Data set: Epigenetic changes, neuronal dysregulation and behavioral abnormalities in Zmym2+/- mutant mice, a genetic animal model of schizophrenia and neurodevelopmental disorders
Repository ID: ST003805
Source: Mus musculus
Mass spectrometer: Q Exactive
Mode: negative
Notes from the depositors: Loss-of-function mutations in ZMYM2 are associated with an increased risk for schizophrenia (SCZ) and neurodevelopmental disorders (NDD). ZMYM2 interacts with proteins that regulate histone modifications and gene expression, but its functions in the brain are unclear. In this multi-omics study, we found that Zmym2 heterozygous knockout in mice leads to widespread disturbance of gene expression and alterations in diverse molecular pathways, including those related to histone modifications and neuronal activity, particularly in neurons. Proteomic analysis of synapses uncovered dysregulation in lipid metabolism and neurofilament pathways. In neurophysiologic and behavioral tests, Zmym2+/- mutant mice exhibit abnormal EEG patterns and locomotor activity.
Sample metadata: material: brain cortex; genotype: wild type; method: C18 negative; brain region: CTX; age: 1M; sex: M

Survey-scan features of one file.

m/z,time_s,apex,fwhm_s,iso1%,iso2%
103.920,291,5.6e5,7,-,-
87.925,291,5.4e5,7,-,-
98.956,294,7.9e5,5,-,-
146.962,294,3.5e5,2,-,-
78.959,294,3.5e5,15,-,-
122.976,296,7.0e5,2,-,-
146.962,297,3.5e5,3,-,-
122.976,297,7.3e5,1,-,-
103.920,298,5.9e5,2,-,-
138.971,298,3.4e5,3,-,-
122.976,299,7.3e5,6,-,-
112.986,300,1.0e6,8,-,-
87.925,300,5.5e5,4,-,-
146.962,301,3.5e5,4,-,-
87.925,302,5.2e5,2,-,-
157.970,302,3.5e5,536,-,-
146.962,302,3.8e5,2,-,-
88.988,303,8.6e5,38,-,-
98.956,303,8.1e5,2,-,-
87.925,303,5.9e5,25,-,-
103.920,303,5.6e5,2,-,-
98.956,304,7.5e5,3,-,-
103.920,304,5.5e5,2,-,-
122.976,304,7.1e5,2,-,-
146.962,304,3.9e5,4,-,-
112.986,306,1.0e6,6,-,-
103.920,306,5.7e5,2,-,-
122.976,306,6.8e5,1,-,-
122.976,307,6.8e5,2,-,-
78.959,310,3.6e5,18,-,-
146.962,311,3.7e5,6,-,-
138.971,311,3.7e5,15,-,-
112.986,311,9.7e5,4,-,-
140.986,312,7.3e5,13,-,-
122.976,312,7.1e5,4,-,-
112.986,313,1.0e6,1,-,-
122.976,314,7.2e5,2,-,-
103.920,315,5.2e5,7,-,-
103.920,315,5.2e5,3,-,-
122.976,316,7.5e5,4,-,-
138.971,316,3.7e5,2,-,-
146.962,316,3.6e5,6,-,-
112.986,316,1.1e6,4,-,-
98.956,316,8.4e5,12,-,-
88.988,316,8.0e5,2,-,-
138.971,318,3.7e5,6,-,-
112.986,320,1.0e6,3,-,-
98.956,320,7.6e5,2,-,-
122.976,320,7.4e5,3,3,-
146.962,322,3.7e5,4,-,-
112.986,323,1.1e6,2,-,-
88.988,323,8.3e5,12,-,-
98.956,323,7.5e5,1,-,-
103.920,323,5.6e5,7,-,-
109.004,323,4.1e5,34,-,-
122.976,323,8.1e5,3,-,-
140.986,323,7.6e5,27,-,-
112.986,324,9.8e5,2,-,-
138.971,324,3.8e5,26,-,-
146.962,324,3.7e5,14,-,-
98.956,324,7.5e5,3,-,-
122.976,325,6.9e5,3,-,-
122.976,325,7.0e5,1,-,-
103.920,325,4.9e5,3,-,-
98.956,328,8.1e5,2,-,-
112.986,328,1.0e6,3,-,-
122.976,328,7.8e5,2,-,-
103.920,328,5.3e5,4,-,-
112.986,330,9.5e5,3,-,-
98.956,331,7.1e5,4,-,-
98.956,333,7.9e5,1,-,-
112.986,333,1.1e6,8,-,-
122.976,333,8.4e5,3,-,-
88.988,333,7.9e5,5,-,-
103.920,333,5.5e5,4,-,-
87.925,333,5.5e5,15,-,-
78.959,333,3.6e5,53,-,-
122.976,335,7.3e5,1,-,-
98.956,337,7.0e5,6,-,-
122.976,337,7.6e5,4,-,-
103.920,337,4.9e5,2,-,-
109.004,337,4.1e5,7,-,-
109.004,338,4.3e5,2,-,-
146.962,338,3.8e5,5,-,-
122.976,340,7.3e5,1,-,-
112.986,340,1.0e6,2,-,-
109.004,341,4.4e5,2,-,-
88.988,341,7.8e5,5,-,-
98.956,343,7.0e5,5,-,-
103.920,343,4.8e5,5,-,-
146.962,345,3.5e5,1,-,-
122.976,345,7.8e5,6,-,-
87.925,345,5.6e5,12,-,-
109.004,345,5.0e5,6,-,-
98.956,345,7.1e5,1,-,-
146.962,347,3.7e5,2,-,-
88.988,347,7.9e5,13,-,-
140.986,347,7.6e5,4,-,-
103.920,347,5.6e5,4,-,-
122.976,348,8.5e5,2,-,-
146.962,348,3.8e5,3,-,-
112.986,349,1.1e6,10,-,-
103.920,349,5.2e5,6,-,-
98.956,350,7.5e5,2,-,-
109.004,350,5.1e5,4,-,-
146.962,352,3.3e5,3,-,-
140.986,353,7.1e5,3,-,-
98.956,353,7.1e5,4,-,-
88.988,356,7.7e5,10,-,-
98.956,356,6.8e5,1,-,-
109.004,356,5.9e5,6,-,-
87.925,356,5.5e5,2,-,-
103.920,356,4.9e5,2,-,-
146.962,356,3.6e5,3,-,-
122.976,357,8.2e5,3,-,-
103.920,357,5.0e5,4,-,-
146.962,357,3.7e5,2,-,-
140.986,358,7.2e5,4,-,-
112.986,361,1.1e6,9,-,-
122.976,361,8.1e5,1,-,-
140.986,361,6.6e5,5,-,-
103.920,361,4.6e5,1,-,-
146.962,361,3.8e5,3,-,-
249.022,363,3.6e5,53,-,-
287.044,365,7.7e5,9,-,-
122.976,365,7.9e5,2,-,-
88.988,366,7.4e5,2,-,-
87.925,366,5.7e5,19,-,-
109.004,366,6.2e5,4,-,-
103.920,366,5.0e5,5,-,-
98.956,366,7.4e5,9,-,-
140.986,368,7.0e5,6,-,-
109.004,368,6.5e5,2,-,-
188.986,368,6.3e5,566,-,-
103.920,368,5.1e5,6,-,-
146.962,368,3.7e5,6,-,-
112.986,368,1.1e6,11,-,-
122.976,368,8.5e5,3,-,-
191.946,368,7.9e5,559,-,-
88.988,368,7.8e5,5,-,-
109.004,368,6.6e5,5,-,-
98.956,368,7.9e5,2,-,-
146.962,370,3.7e5,2,-,-
122.976,370,8.0e5,2,-,-
109.004,371,6.9e5,2,-,-
140.986,371,6.9e5,4,-,-
122.976,371,8.7e5,2,-,-
98.956,371,7.0e5,4,-,-
146.962,371,3.6e5,1,-,-
122.976,372,8.1e5,2,-,-
138.971,374,4.0e5,33,-,-
122.976,375,8.7e5,1,-,-
103.920,375,4.7e5,2,-,-
112.986,376,1.1e6,1,-,-
98.956,376,6.5e5,2,-,-
122.976,376,8.6e5,2,-,-
109.004,376,6.6e5,4,-,-
140.986,377,7.2e5,3,-,-
88.988,377,7.1e5,6,-,-
87.925,377,5.6e5,8,-,-
146.962,377,4.2e5,4,-,-
103.920,379,4.7e5,7,-,-
88.988,380,6.6e5,3,-,-
146.962,380,3.5e5,2,-,-
88.988,381,6.8e5,1,-,-
146.962,382,3.3e5,5,-,-
98.956,384,7.5e5,5,-,-
88.988,385,7.8e5,5,-,-
103.920,385,4.8e5,3,-,-
140.986,386,6.3e5,2,-,-
146.962,386,3.3e5,2,-,-
174.956,387,2.1e6,564,-,-
112.986,387,1.2e6,8,-,-
122.976,387,9.0e5,5,-,-
109.004,387,8.0e5,11,-,-
98.956,387,7.2e5,3,-,-
87.925,387,5.7e5,16,-,-
103.920,387,5.0e5,7,-,-
146.962,387,3.8e5,6,-,-
122.976,389,8.3e5,3,-,-
140.986,389,6.9e5,8,-,-
98.956,390,6.5e5,4,-,-
78.959,390,3.4e5,43,-,-
109.004,392,6.3e5,3,-,-
112.986,394,1.1e6,9,-,-
109.004,394,7.3e5,2,-,-
88.988,394,7.0e5,6,-,-
98.956,394,6.7e5,4,-,-
146.962,394,3.2e5,1,-,-
103.920,394,4.2e5,1,-,-
140.986,396,6.0e5,1,-,-
109.004,397,7.2e5,1,-,-
146.962,397,3.6e5,4,-,-
122.976,398,8.4e5,5,-,-
98.956,399,6.4e5,2,-,-
88.988,399,6.3e5,6,-,-
103.920,399,4.7e5,5,-,-
109.004,399,7.3e5,2,-,-
112.986,400,1.0e6,3,-,-
103.920,400,4.6e5,6,-,-
146.962,401,3.9e5,3,-,-
146.962,402,3.2e5,2,-,-
122.976,403,8.3e5,2,-,-
98.956,404,6.2e5,1,-,-
122.976,405,8.7e5,3,3,-
140.986,405,7.0e5,14,-,-
98.956,405,6.7e5,2,-,-
146.962,405,3.5e5,3,-,-
88.988,407,6.5e5,6,-,-
122.976,407,8.8e5,3,-,-
98.956,407,6.8e5,1,-,-
138.971,407,4.0e5,26,-,-
146.962,407,3.7e5,5,-,-
109.004,409,8.5e5,3,-,-
88.988,409,6.2e5,1,-,-
87.925,409,5.2e5,14,-,-
98.956,409,6.8e5,7,-,-
103.920,409,4.3e5,1,-,-
109.004,411,8.0e5,3,-,-
146.962,413,3.7e5,9,-,-
112.986,413,1.1e6,2,-,-
88.988,413,6.2e5,7,-,-
109.004,414,8.6e5,2,-,-
122.976,414,8.9e5,3,3,-
255.072,416,3.3e5,10,-,-
109.004,416,8.8e5,3,-,-
198.992,417,3.4e5,634,-,-
112.986,417,1.0e6,5,-,-
140.986,417,6.4e5,1,-,-
88.988,419,6.3e5,3,-,-
140.986,420,7.2e5,10,-,-
87.925,420,5.6e5,23,-,-
109.004,420,1.1e6,8,-,-
122.976,420,9.7e5,5,-,-
150.970,420,2.9e5,323,-,-
112.986,421,1.2e6,4,-,-
89.024,421,1.1e6,70,-,-
98.956,421,7.0e5,3,-,-
103.920,421,4.9e5,19,-,-
138.971,421,4.0e5,29,-,-
112.986,424,1.1e6,1,-,-
112.986,425,1.0e6,1,-,-
98.956,425,6.5e5,4,-,-
112.986,426,1.1e6,2,-,-
122.976,426,9.8e5,4,-,-
143.915,426,3.0e5,541,-,-
146.963,428,3.3e5,2,-,-
88.988,429,6.0e5,7,-,-
215.129,429,3.2e5,33,13,-
112.986,431,1.1e6,3,-,-
109.004,431,9.7e5,7,-,-
78.959,431,3.2e5,159,-,-
98.956,432,6.1e5,3,-,-
140.986,432,6.3e5,3,-,-
112.986,433,1.1e6,3,-,-
122.976,434,9.3e5,8,-,-
98.956,434,6.4e5,4,-,-
88.988,434,6.4e5,5,-,-
103.920,435,3.9e5,7,-,-
112.986,435,1.0e6,1,-,-
405.010,435,7.3e5,60,-,-
150.963,435,3.3e5,151,-,-
140.986,435,6.2e5,7,-,-
112.986,437,1.1e6,2,-,-
96.969,438,3.2e5,7,-,-
88.988,439,6.2e5,6,-,-
103.920,439,4.0e5,7,-,-
98.956,439,5.9e5,3,-,-
112.986,440,1.2e6,4,-,-
109.004,440,1.1e6,12,-,-
265.071,441,4.5e5,53,-,-
122.976,443,8.8e5,3,-,-
138.971,443,3.6e5,2,-,-
112.986,443,1.1e6,2,-,-
98.956,444,6.1e5,5,-,-
87.925,444,4.9e5,3,-,-
98.956,445,5.6e5,1,-,-
88.988,446,5.9e5,2,-,-
138.971,446,3.9e5,23,-,-
109.004,446,1.1e6,3,-,-
87.925,446,5.4e5,16,-,-
112.986,446,1.2e6,2,-,-
122.976,446,9.0e5,4,-,-
88.988,447,6.5e5,3,-,-
140.986,447,6.3e5,4,-,-
243.179,447,3.1e5,11,9,-
242.176,448,2.2e6,12,-,-
112.986,448,1.2e6,2,-,-
98.956,448,6.6e5,3,-,-
140.986,448,6.3e5,3,-,-
187.905,448,5.0e5,555,-,-
103.920,448,4.2e5,13,-,-
150.963,448,3.4e5,7,-,-
98.956,451,5.9e5,2,-,-
112.986,452,1.2e6,5,-,-
140.986,452,6.3e5,5,-,-
88.988,453,6.2e5,6,-,-
98.956,453,5.6e5,2,-,-
122.976,455,9.0e5,2,3,-
231.894,455,6.6e5,564,-,-
98.956,455,6.3e5,2,-,-
88.988,455,5.8e5,1,-,-
122.976,458,9.2e5,9,-,-
112.986,459,1.1e6,3,3,-
122.976,459,8.7e5,2,-,-
140.986,459,6.1e5,6,-,-
98.956,459,6.1e5,5,-,-
88.988,459,5.9e5,6,-,-
117.929,459,4.9e5,135,-,-
103.920,459,3.9e5,17,-,-
146.963,459,3.6e5,8,-,-
87.925,460,4.8e5,5,-,-
353.233,464,4.2e5,9,-,-
87.925,465,4.6e5,3,-,-
391.212,465,3.3e5,9,25,-
122.976,467,9.3e5,5,-,-
140.986,467,6.2e5,4,-,-
112.986,467,1.2e6,7,-,-
88.988,467,5.5e5,8,-,-
146.962,468,4.0e5,2,-,-
122.976,469,9.1e5,2,-,-
98.956,469,6.0e5,4,-,-
112.986,469,1.1e6,2,-,-
140.986,469,5.8e5,1,-,-
109.004,470,1.3e6,31,-,-
138.971,470,3.8e5,21,-,-
146.962,470,3.5e5,2,-,-
87.925,470,4.8e5,4,-,-
117.019,471,4.2e5,261,-,-
112.986,471,1.1e6,1,-,-
140.986,472,6.2e5,5,-,-
98.956,472,5.8e5,4,-,-
146.963,472,3.8e5,3,-,-
88.988,473,5.4e5,2,-,-
146.963,476,3.3e5,3,-,-
229.144,478,5.6e5,14,-,-
87.925,479,5.1e5,2,-,-
109.004,479,1.4e6,2,-,-
122.976,479,9.6e5,3,3,-
98.956,479,6.2e5,8,-,-
140.986,479,6.0e5,4,-,-
88.988,479,5.9e5,13,-,-
140.986,481,5.8e5,1,-,-
103.920,481,3.8e5,7,-,-
98.956,482,6.0e5,1,-,-
146.963,482,3.3e5,1,-,-
109.004,483,1.4e6,5,-,-
112.986,483,1.2e6,6,-,-
122.976,483,9.7e5,4,-,-
98.956,483,6.2e5,5,-,-
87.925,483,5.0e5,7,-,-
146.963,483,3.4e5,1,-,-
146.963,485,3.4e5,3,-,-
140.986,485,5.6e5,2,-,-
112.986,486,1.1e6,2,-,-
122.976,486,9.0e5,1,-,-
146.962,486,3.1e5,1,-,-
122.976,488,9.3e5,1,-,-
103.920,488,3.9e5,22,-,-
146.963,488,3.3e5,2,-,-
112.986,489,1.2e6,3,3,-
122.976,489,8.9e5,4,-,-
351.217,489,5.9e5,10,21,-
150.963,489,3.5e5,40,-,-
333.207,490,3.3e5,9,-,-
146.963,490,3.4e5,4,-,-
98.956,491,5.1e5,3,-,-
112.986,491,1.1e6,3,-,-
88.988,492,5.1e5,3,-,-
89.024,493,1.0e6,52,-,-
96.969,493,3.2e5,5,-,-
122.976,494,8.1e5,2,-,-
140.986,494,5.8e5,5,-,-
112.986,495,1.2e6,3,-,-
122.976,495,9.6e5,6,-,-
98.956,495,6.1e5,3,-,-
150.963,495,3.6e5,9,-,-
215.165,496,6.2e5,13,-,-
96.969,496,3.9e5,6,-,-
365.233,497,1.6e6,9,22,3
112.986,497,1.2e6,3,-,-
88.988,499,5.3e5,5,-,-
87.925,500,5.3e5,20,-,-
156.996,500,3.7e5,1,-,-
146.963,500,3.6e5,3,-,-
112.986,500,1.3e6,3,-,-
122.976,500,9.7e5,2,3,-
140.986,500,6.3e5,2,-,-
98.956,500,5.5e5,2,-,-
88.988,500,5.4e5,2,-,-
88.988,502,4.5e5,2,-,-
98.956,503,5.7e5,4,-,-
112.986,503,1.2e6,2,-,-
146.963,503,3.0e5,2,-,-
140.986,504,6.1e5,4,-,-
349.238,505,2.9e5,9,21,-
367.248,505,2.4e6,9,23,-
122.976,505,9.7e5,3,-,-
140.986,506,5.5e5,1,-,-
385.093,506,1.4e6,10,20,4
